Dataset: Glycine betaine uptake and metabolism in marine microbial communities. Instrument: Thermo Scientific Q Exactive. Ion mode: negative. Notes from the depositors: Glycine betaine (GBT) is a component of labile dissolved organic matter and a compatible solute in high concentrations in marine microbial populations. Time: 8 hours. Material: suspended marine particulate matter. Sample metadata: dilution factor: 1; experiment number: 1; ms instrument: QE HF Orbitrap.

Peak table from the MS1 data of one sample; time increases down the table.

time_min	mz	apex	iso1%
7.42	87.019	1.2e5	-
7.43	61.027	2.8e5	-
7.46	154.086	9.4e4	-
7.50	60.978	2.1e5	-
7.50	81.044	1.5e5	-
7.50	107.043	1.2e5	-
7.51	252.884	1.6e5	-
7.51	130.086	1.4e5	-
7.53	220.766	1.3e5	-
7.54	100.984	2.6e5	-
7.54	131.035	1.2e5	-
7.54	235.911	1.0e5	-
7.56	80.010	1.9e5	-
7.57	60.869	7.8e5	-
7.57	339.904	4.3e5	-
7.57	358.874	2.1e5	-
7.59	96.959	1.6e5	-
7.62	300.685	3.8e5	-
7.62	60.978	2.2e5	-
7.65	254.882	1.4e5	-
7.67	308.676	5.4e5	-
7.68	138.019	1.6e5	-
7.70	61.003	5.6e5	-
7.70	61.009	1.7e5	-
7.70	96.976	1.6e5	-
7.71	61.036	3.4e5	-
7.74	114.935	4.5e5	-
7.74	283.130	4.3e5	-
7.76	61.027	2.7e5	-
7.76	96.959	2.4e5	-
7.77	310.675	1.1e5	-
7.80	123.055	2.7e5	-
7.80	90.970	2.3e5	-
7.80	111.055	2.0e5	-
7.80	124.050	1.9e5	-
7.80	61.991	1.4e5	-
7.80	193.050	1.0e5	-
7.82	61.115	7.7e5	-
7.82	258.733	3.4e5	-
7.82	262.728	2.1e5	-
7.83	91.029	6.6e5	-
7.83	82.040	6.4e5	-
7.83	60.967	6.0e5	-
7.83	65.013	4.8e5	-
7.83	260.730	4.3e5	-
7.83	92.024	4.1e5	-
7.83	68.013	3.7e5	-
7.83	82.029	3.6e5	-
7.83	110.035	2.8e5	-
7.83	150.066	2.6e5	-
7.83	157.051	2.5e5	-
7.83	81.045	2.4e5	-
7.83	122.035	2.0e5	-
7.83	92.049	1.7e5	-
7.83	255.735	1.7e5	-
7.83	256.735	1.4e5	-
7.83	137.035	1.1e5	-
7.85	61.017	9.4e5	-
7.85	114.935	3.8e5	-
7.85	135.944	3.2e5	-
7.85	74.993	2.9e5	-
7.86	60.975	2.0e5	-
7.88	257.734	4.0e5	-
7.88	259.731	3.4e5	-
7.88	178.814	2.1e5	-
7.89	346.872	2.8e5	-
7.89	87.019	1.0e5	-
7.91	348.869	2.1e5	-
7.91	227.840	2.0e5	-
7.91	199.170	1.6e5	-
7.91	178.071	1.3e5	-
7.92	60.978	1.9e5	-
7.94	213.783	3.4e5	-
7.94	123.901	3.1e5	-
7.94	215.781	2.2e5	-
7.94	131.083	1.6e5	-
7.96	184.085	3.0e5	-
7.96	74.023	1.4e5	-
7.96	176.816	1.1e5	-
7.97	145.051	7.2e5	-
7.97	120.056	7.0e5	-
7.97	121.051	6.3e5	-
7.97	131.035	6.2e5	-
7.97	92.024	6.2e5	-
7.97	130.040	5.3e5	-
7.97	133.051	5.3e5	-
7.97	105.045	4.8e5	-
7.97	159.067	4.6e5	-
7.97	65.013	4.6e5	-
7.97	163.062	4.5e5	-
7.97	136.050	4.2e5	-
7.97	148.051	4.2e5	-
7.97	147.067	4.2e5	-
7.97	171.067	3.8e5	-
7.97	134.035	3.6e5	-
7.97	68.013	3.1e5	-
7.97	107.024	2.6e5	-
7.97	95.024	2.4e5	-
7.97	122.084	2.3e5	-
7.97	151.062	1.7e5	-
7.97	72.008	1.7e5	-
7.97	102.055	1.5e5	-
7.97	138.066	1.4e5	-
7.99	218.778	2.6e5	-
7.99	212.785	2.4e5	-
7.99	211.786	2.1e5	-
7.99	227.843	1.8e5	-
7.99	137.939	1.4e5	-
7.99	129.091	1.1e5	-
8.00	61.027	3.1e5	-
8.00	165.018	2.7e5	-
8.00	254.882	1.1e5	-
8.02	136.890	8.8e5	-
8.02	214.782	5.7e5	-
8.02	61.005	4.0e5	-
8.02	60.979	2.8e5	-
8.02	173.828	1.2e5	-
8.03	216.780	5.1e5	-
8.03	125.899	1.5e5	-
8.03	158.061	1.0e5	-
8.05	60.869	6.7e5	-
8.05	257.939	1.9e5	-
8.05	210.059	8.8e4	-
8.06	215.128	2.5e5	-
8.08	136.876	3.1e5	-
8.09	169.833	7.9e5	-
8.09	92.927	7.2e5	-
8.09	138.874	3.0e5	-
8.09	89.023	9.8e4	-
8.11	237.124	4.2e5	-
8.11	115.075	3.1e5	-
8.11	139.015	1.5e5	-
8.12	174.828	3.0e5	-
8.12	208.061	1.5e5	-
8.14	168.835	8.7e5	-
8.14	167.836	6.2e5	-
8.14	164.034	3.4e5	-
8.14	182.929	1.7e5	-
8.14	267.073	1.4e5	-
8.15	172.829	7.7e5	-
8.15	171.830	4.4e5	-
8.15	208.934	4.2e5	-
8.15	159.904	1.3e5	-
8.15	182.861	1.0e5	-
8.17	97.039	7.5e4	-
8.19	61.016	7.4e5	-
8.19	61.005	1.6e5	-
8.19	138.018	1.3e5	-
8.19	128.998	9.0e4	-
8.20	114.018	1.9e5	-
8.20	60.979	1.8e5	-
8.22	155.910	6.5e5	-
8.22	210.931	2.5e5	-
8.22	188.092	2.0e5	-
8.22	148.863	6.0e4	-
8.23	157.907	4.8e5	-
8.23	68.013	1.6e5	-
8.23	178.858	1.2e5	-
8.23	164.839	8.9e4	-
8.25	132.899	1.8e5	-
8.25	96.976	1.2e5	-
8.25	173.082	1.1e5	-
8.26	156.911	9.9e4	-
8.28	135.894	3.6e5	-
8.28	61.998	1.5e5	-
8.28	286.912	1.1e5	-
8.30	137.891	1.4e5	-
8.30	150.886	1.3e5	-
8.30	137.035	1.0e5	-
8.30	92.049	9.0e4	-
8.30	330.919	6.6e4	-
8.30	111.019	6.2e4	-
8.31	61.027	2.3e5	-
8.31	169.097	9.8e4	-
8.31	137.939	8.8e4	-
8.31	100.039	8.7e4	-
8.31	239.106	8.6e4	-
8.33	132.867	9.4e5	-
8.33	134.864	6.3e5	-
8.33	268.801	1.4e5	-
8.33	174.860	1.4e5	-
8.33	196.064	1.3e5	-
8.34	60.983	9.6e5	-
8.34	152.883	1.2e5	-
8.36	177.859	1.6e5	-
8.36	63.999	1.1e5	-
8.36	125.034	8.8e4	-
8.37	129.892	3.3e5	-
8.37	193.050	1.0e5	-
8.39	96.921	2.3e5	-
8.41	61.017	6.1e5	-
8.42	60.983	7.2e5	-
8.42	60.869	4.8e5	-
8.42	348.869	9.3e4	-
8.42	330.919	7.9e4	-
8.44	61.017	3.6e5	-
8.44	130.040	3.4e5	-
8.44	61.005	1.7e5	-
8.44	176.825	8.2e4	-
8.44	156.996	8.1e4	-
